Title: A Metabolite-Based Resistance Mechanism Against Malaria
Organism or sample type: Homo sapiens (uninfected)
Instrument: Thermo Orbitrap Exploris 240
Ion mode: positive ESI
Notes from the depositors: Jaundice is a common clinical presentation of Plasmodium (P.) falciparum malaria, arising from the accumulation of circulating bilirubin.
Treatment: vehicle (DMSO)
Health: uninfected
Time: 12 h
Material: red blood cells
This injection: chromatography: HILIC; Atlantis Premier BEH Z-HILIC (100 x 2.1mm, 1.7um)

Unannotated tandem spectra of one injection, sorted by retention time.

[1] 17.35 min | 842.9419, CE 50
406.5588 693
432.1530 789
517.3829 716
553.3120 864
767.4421 999

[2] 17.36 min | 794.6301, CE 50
94.1117 521
110.0715 999
200.2177 589
332.7312 576
376.8744 483

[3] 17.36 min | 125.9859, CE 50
84.9601 374
90.0220 401
108.0445 999

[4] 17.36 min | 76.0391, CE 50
43.5997 693
76.0390 999

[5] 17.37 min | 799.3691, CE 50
524.2607 677
581.5754 630
604.7892 580
611.3235 571
644.0214 616
654.3600 999
693.3824 677
767.4479 945

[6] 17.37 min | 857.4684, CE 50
484.2119 999

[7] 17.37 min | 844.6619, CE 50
438.0799 722
458.2800 946
491.6018 747
498.0131 690
532.8784 755
683.3350 774
692.4254 999
694.0335 866
772.9289 834
776.4070 820
789.1763 737
816.0818 768

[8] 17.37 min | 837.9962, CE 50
406.0298 999
637.6347 965

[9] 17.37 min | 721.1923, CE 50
659.9026 999

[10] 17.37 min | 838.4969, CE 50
110.0712 999
120.0805 594
129.1022 381
136.0751 328
442.0766 257

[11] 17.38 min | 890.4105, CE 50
441.1946 228
497.2119 276
524.2518 227
553.3055 360
621.3482 236
637.3284 320
654.3498 858
655.3610 247
693.3802 213
726.3876 211
728.9114 209
749.4418 472
750.4232 201
767.4384 999
768.4507 315
772.4236 254
772.9363 202
775.4247 226
808.4420 235
813.4246 301
820.4821 222
866.5099 441

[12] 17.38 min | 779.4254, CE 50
467.1587 999
631.6044 978

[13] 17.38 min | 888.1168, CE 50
110.0715 999
120.0813 264
129.1022 505
218.1031 278

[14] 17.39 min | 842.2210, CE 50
437.4724 430
553.3148 593
654.3531 999
767.4478 538

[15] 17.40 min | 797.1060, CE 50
425.2153 331
445.2098 320
467.1867 400
484.4166 237
524.2517 269
538.2232 291
553.3115 628
577.3246 234
602.3308 302
636.8502 424
637.3171 318
654.3540 999
655.3584 319
656.3678 277
691.7000 242
693.8969 232
758.3941 243
759.9180 248
767.4431 879
772.4313 320
772.9258 292
795.4169 318

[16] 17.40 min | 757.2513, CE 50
654.3589 999
693.8954 600

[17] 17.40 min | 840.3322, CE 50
446.5933 752
461.8239 820
654.3488 999

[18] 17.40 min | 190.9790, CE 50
51.0866 243
105.9631 999
115.1342 262
123.3888 244
144.0896 258
172.7161 260
176.2852 216

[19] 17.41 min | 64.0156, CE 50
42.2824 805
42.3713 974
44.3059 810
58.3533 999

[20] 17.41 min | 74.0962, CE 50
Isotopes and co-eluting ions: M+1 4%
46.0650 111
74.0963 999

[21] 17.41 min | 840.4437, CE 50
620.3083 999

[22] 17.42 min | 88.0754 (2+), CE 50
40.1709 59
43.0178 280
43.6724 60
70.0650 574
86.2519 61
88.0755 999

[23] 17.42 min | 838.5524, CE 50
110.0714 999
120.0816 389
129.1023 466
639.0440 386

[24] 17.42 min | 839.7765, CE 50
110.0716 999
129.1021 829
444.4503 395
725.6986 383
828.1108 362

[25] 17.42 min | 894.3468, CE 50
440.5013 818
536.4841 751
579.7134 690
856.4698 999

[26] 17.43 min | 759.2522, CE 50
580.4636 999

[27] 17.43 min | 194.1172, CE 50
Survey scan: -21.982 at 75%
58.0651 351
107.0494 309
135.0440 999
194.1172 798

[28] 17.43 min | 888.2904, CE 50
110.0714 999
120.0817 666
129.1029 520
274.9832 498
281.7708 527
360.3065 457

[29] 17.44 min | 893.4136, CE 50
517.6046 991
548.2750 999

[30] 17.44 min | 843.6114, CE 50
479.0174 700
767.4410 838
837.2894 999

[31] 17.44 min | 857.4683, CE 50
933.8014 999
1117.6343 645

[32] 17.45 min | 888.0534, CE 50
110.0715 999
224.5087 469
368.8467 454
680.0649 517

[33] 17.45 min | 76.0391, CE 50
43.9919 851
76.0392 999

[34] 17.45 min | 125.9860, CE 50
43.3331 526
54.6570 429
54.8628 409
65.6275 521
68.8866 469
108.0441 999

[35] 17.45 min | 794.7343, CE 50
181.8391 858
205.9487 719
210.7571 917
269.7384 808
298.3130 741
655.4810 999
657.0227 779

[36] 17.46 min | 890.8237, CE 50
400.1595 261
467.1845 339
524.2483 307
546.2631 243
553.3077 638
621.3511 293
637.3371 326
654.3600 802
693.3868 270
708.3541 253
726.3878 327
760.4116 425
767.4431 999
768.4446 515
769.4329 260
772.4289 477
820.4792 483
821.4531 392
836.4532 338
866.5097 448
867.4988 320
876.2459 272

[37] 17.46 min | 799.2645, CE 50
545.8343 999
577.9903 946
665.6592 926

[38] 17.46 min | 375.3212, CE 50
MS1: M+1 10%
76.0861 996
167.1279 999
266.7816 903
293.1308 928

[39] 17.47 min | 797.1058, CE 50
538.2302 530
654.3592 999
767.4348 674
768.4414 383
794.8984 406

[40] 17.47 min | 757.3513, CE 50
665.3715 976
723.9872 999

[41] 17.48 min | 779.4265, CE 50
403.1572 723
409.9473 755
416.4135 903
439.7446 724
446.1876 904
448.3239 730
499.0966 732
514.6287 725
563.9946 848
565.0378 782
565.7249 999
600.8146 738
600.9467 826
603.1157 679
701.3812 773
716.0546 784

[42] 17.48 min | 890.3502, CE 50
564.2711 322
654.3531 719
655.3642 407
728.9194 366
764.3854 292
767.4459 999
768.4502 355

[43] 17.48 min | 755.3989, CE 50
313.0904 852
350.6997 918
403.6710 999
427.9525 999

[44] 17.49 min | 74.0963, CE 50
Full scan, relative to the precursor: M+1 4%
46.0650 101
74.0963 999

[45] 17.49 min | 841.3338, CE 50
407.2128 365
443.3308 410
553.3025 579
567.3186 381
654.3618 892
713.8765 389
749.4427 432
767.4427 999
768.4308 656
827.4245 501
836.0629 674

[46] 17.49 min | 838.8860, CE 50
110.0714 999
333.3051 505
411.3764 465
439.8857 521
608.6850 527

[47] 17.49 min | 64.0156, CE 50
40.5442 999

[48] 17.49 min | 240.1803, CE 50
53.9496 800
56.6485 762
77.1572 894
78.5263 925
105.1548 883
127.9021 999
148.0938 910

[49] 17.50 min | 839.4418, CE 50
110.0712 999
114.9048 680
300.2833 656
506.4713 712

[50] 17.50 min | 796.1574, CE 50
84.0805 951
86.0966 510
95.8919 391
110.0715 999
678.4210 431

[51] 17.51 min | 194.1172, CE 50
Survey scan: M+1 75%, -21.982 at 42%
45.0334 999
51.0439 195
89.0598 501
109.9586 191

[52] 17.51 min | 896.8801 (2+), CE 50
277.7300 918
332.2243 999
385.5230 931
436.2359 818
562.0941 849

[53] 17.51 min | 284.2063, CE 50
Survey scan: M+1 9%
55.3316 811
68.1191 683
74.1812 699
85.1520 656
85.4310 700
140.5924 752
228.4163 999
228.4397 780

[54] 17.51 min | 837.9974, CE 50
386.6874 948
415.4931 877
461.1705 929
715.1962 999

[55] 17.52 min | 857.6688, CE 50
552.3698 999

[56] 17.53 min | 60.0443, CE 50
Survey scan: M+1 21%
42.0338 19
43.0178 332
60.0443 999

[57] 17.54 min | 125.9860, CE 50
43.1623 517
57.1804 423
66.6202 389
71.4746 356
71.8647 401
108.0445 999
110.2882 354
120.6250 373

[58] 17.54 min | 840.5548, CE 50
94.2742 148
110.0711 999
120.0807 305
129.1024 340

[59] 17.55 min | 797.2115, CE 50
527.6652 999

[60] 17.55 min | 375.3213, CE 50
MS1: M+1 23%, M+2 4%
81.0139 857
101.5924 999
